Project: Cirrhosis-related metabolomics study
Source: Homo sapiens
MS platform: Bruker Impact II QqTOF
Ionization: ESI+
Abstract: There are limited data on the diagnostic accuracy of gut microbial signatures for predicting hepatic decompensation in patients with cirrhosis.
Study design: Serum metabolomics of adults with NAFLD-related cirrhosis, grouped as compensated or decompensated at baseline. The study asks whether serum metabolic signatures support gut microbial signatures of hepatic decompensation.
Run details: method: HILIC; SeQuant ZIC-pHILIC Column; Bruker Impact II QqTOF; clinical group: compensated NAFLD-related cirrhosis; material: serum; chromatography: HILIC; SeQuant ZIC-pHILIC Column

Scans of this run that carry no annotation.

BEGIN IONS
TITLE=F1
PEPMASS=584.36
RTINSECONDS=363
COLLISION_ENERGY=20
104.11 65
184.08 88
355.27 100
356.27 29
357.28 37
373.28 94
374.28 43
524.37 63
566.33 98
567.34 44
568.35 80
584.34 75
END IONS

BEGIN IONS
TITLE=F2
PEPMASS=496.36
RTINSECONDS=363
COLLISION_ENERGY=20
104.11 56
184.08 100
185.08 5
478.34 4
496.35 80
END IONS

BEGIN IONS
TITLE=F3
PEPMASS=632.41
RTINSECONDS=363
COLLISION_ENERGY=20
385.32 100
403.33 64
404.33 25
421.34 23
579.36 26
615.38 34
616.38 28
END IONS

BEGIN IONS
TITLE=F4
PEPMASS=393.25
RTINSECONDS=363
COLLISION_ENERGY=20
155.01 100
END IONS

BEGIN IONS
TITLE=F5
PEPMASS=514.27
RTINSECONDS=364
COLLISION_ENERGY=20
104.11 94
105.11 15
184.08 65
257.20 12
285.19 10
303.20 38
321.21 19
511.36 29
512.35 100
514.34 9
END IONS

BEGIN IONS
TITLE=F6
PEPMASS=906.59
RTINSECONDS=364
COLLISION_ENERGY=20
496.35 100
497.35 22
498.36 4
END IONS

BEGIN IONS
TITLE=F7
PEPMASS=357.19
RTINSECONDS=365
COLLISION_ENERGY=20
133.07 100
END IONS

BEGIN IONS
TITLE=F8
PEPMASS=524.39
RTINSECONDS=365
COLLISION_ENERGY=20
104.11 68
105.11 4
184.08 100
185.08 6
506.37 5
522.36 28
524.38 85
END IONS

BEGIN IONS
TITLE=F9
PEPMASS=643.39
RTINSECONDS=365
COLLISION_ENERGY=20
432.32 100
433.32 32
450.33 100
451.33 25
626.36 42
643.39 28
END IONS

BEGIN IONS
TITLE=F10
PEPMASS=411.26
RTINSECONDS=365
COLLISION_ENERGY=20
155.02 78
313.28 100
393.25 48
END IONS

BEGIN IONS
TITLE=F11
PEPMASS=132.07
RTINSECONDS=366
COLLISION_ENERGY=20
73.07 100
86.06 32
END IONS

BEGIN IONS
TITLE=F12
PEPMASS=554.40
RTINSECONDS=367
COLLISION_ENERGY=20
104.11 31
184.08 32
496.35 100
497.35 28
552.40 12
END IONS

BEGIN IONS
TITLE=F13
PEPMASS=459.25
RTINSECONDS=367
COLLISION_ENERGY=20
342.31 100
END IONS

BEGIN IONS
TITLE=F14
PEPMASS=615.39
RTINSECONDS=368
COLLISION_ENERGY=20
138.06 68
168.07 71
204.09 100
385.32 67
END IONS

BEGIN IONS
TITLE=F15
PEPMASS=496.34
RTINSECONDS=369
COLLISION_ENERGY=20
104.11 57
184.08 100
185.08 5
478.34 4
496.35 80
END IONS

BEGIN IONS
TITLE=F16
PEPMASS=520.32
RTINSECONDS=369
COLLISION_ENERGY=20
86.10 3
104.11 77
184.08 100
185.08 4
506.37 3
520.35 39
END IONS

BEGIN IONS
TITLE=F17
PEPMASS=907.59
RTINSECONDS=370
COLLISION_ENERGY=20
496.35 100
497.35 26
498.35 5
END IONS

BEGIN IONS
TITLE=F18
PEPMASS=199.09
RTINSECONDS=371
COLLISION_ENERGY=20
171.10 100
END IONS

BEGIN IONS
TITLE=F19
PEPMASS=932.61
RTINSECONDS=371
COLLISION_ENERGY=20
496.35 100
497.35 30
498.35 5
520.35 4
522.36 6
524.38 16
525.38 4
END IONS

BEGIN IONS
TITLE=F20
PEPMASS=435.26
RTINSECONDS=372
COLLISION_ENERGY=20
95.09 43
98.99 37
155.02 79
263.24 38
337.28 100
339.29 48
417.25 43
419.26 34
END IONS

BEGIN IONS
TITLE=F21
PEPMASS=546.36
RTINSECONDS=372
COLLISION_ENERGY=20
86.10 5
104.11 82
184.08 75
185.08 4
526.34 6
544.35 100
546.36 72
END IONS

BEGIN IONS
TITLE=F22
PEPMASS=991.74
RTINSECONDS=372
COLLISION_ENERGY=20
104.11 1
184.08 1
496.35 12
497.35 4
498.35 1
599.45 1
600.45 1
989.67 4
991.59 1
991.68 100
END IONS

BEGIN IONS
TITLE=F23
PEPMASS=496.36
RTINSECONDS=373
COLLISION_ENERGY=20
104.11 58
184.08 100
185.08 5
478.34 4
496.35 80
END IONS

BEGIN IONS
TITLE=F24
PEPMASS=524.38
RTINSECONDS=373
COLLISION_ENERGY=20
86.10 3
104.11 70
105.11 4
184.08 100
185.08 6
506.37 5
522.36 28
524.38 88
END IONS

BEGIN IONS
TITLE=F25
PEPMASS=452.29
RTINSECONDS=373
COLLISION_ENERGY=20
81.07 8
95.09 12
97.10 5
98.99 20
109.11 10
123.12 9
135.12 7
155.02 71
173.03 25
245.23 12
263.24 38
264.25 7
265.26 9
313.28 12
337.28 100
338.29 28
339.29 43
340.30 10
417.25 61
418.25 15
419.26 40
420.26 9
421.28 6
END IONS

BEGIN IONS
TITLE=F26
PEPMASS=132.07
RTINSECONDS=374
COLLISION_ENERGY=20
73.07 100
END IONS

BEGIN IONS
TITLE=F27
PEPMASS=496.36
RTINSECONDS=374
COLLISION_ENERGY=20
104.11 57
184.08 100
185.08 5
478.34 5
496.35 84
END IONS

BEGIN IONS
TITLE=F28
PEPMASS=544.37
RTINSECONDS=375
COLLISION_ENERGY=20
86.10 4
104.11 66
105.12 4
184.08 64
185.08 5
258.12 2
526.34 4
528.35 2
542.33 5
544.35 100
END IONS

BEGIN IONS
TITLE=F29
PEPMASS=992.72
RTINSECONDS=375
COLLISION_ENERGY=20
104.11 2
184.08 2
496.35 20
497.35 6
599.45 2
600.45 1
989.67 6
990.67 5
992.69 100
END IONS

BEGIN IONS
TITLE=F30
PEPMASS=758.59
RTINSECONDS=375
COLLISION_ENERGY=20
184.08 100
758.58 89
END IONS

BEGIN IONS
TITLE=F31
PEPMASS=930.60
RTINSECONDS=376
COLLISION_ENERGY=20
496.35 100
497.35 22
498.36 4
520.35 4
522.36 6
524.38 13
END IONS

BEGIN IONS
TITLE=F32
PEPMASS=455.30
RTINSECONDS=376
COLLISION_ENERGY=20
81.07 9
98.99 18
155.02 82
173.03 21
264.24 16
265.26 19
313.28 24
337.28 14
338.28 37
339.29 100
340.30 21
341.31 53
342.32 11
418.25 21
419.26 86
420.27 18
421.28 30
END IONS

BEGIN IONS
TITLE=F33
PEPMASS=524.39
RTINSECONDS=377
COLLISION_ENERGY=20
104.11 70
105.11 4
184.08 100
185.08 5
506.37 4
522.36 29
524.38 88
END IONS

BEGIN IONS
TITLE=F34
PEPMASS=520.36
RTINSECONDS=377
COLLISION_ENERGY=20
104.11 79
184.08 100
185.08 3
504.35 3
520.35 38
END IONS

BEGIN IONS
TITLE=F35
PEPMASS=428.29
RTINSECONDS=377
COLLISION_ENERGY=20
71.09 7
81.07 4
83.09 5
85.10 5
95.09 10
98.99 14
109.11 8
155.02 43
173.03 9
239.24 8
311.27 4
313.28 100
314.28 22
391.23 6
393.25 85
394.25 17
END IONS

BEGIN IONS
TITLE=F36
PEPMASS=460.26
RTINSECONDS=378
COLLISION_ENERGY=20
287.24 100
460.25 100
END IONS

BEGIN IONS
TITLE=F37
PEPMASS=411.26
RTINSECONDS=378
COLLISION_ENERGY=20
155.02 97
313.28 100
END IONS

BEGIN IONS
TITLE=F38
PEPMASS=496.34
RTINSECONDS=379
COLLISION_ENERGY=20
104.11 58
184.08 100
185.08 5
478.34 5
496.35 84
END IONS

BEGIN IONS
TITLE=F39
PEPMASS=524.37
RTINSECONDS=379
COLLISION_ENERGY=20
86.10 3
104.11 67
105.11 4
184.08 100
185.08 6
506.37 5
522.36 29
524.38 86
END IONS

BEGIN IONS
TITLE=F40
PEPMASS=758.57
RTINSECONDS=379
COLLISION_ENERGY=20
184.08 91
758.58 100
END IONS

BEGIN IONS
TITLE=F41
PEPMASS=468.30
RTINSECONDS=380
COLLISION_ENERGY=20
86.10 4
104.11 61
105.12 3
184.08 60
185.08 3
285.25 3
393.25 3
450.31 6
468.32 100
END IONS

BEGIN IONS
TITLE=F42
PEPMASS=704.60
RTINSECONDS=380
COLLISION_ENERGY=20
184.08 100
185.08 6
496.35 3
701.57 3
702.57 5
704.59 21
END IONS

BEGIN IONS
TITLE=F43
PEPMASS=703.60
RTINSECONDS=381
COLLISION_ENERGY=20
184.08 100
185.08 6
701.56 12
703.58 45
END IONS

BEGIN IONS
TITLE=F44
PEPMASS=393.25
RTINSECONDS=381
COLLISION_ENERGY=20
155.02 100
END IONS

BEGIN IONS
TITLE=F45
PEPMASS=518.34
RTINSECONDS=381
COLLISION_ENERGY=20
86.10 5
104.11 96
105.11 3
184.08 100
502.34 7
504.35 4
518.33 6
END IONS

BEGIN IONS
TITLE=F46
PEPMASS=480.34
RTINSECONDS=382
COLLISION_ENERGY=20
86.10 6
104.11 100
105.12 5
125.00 3
184.08 33
464.32 3
480.35 28
END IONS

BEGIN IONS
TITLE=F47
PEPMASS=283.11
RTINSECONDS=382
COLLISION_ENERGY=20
151.07 100
END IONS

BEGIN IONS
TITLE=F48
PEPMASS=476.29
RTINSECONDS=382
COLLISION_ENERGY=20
98.99 75
104.11 62
133.11 24
155.02 42
173.03 48
184.08 21
203.19 27
269.23 37
287.24 100
289.26 31
361.28 66
362.28 23
363.30 34
441.25 36
459.26 33
END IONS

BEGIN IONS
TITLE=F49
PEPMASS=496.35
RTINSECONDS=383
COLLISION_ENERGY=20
104.11 60
105.11 3
184.08 100
185.08 5
478.34 5
496.35 80
END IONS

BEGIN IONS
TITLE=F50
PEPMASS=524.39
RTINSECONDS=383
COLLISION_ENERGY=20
86.10 3
104.11 71
105.11 4
184.08 100
185.08 6
506.37 5
522.36 29
524.38 92
END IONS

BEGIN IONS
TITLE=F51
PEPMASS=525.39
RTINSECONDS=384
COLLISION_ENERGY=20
86.10 3
104.11 71
105.11 4
184.08 100
185.08 7
506.37 6
522.36 4
523.37 11
525.38 35
END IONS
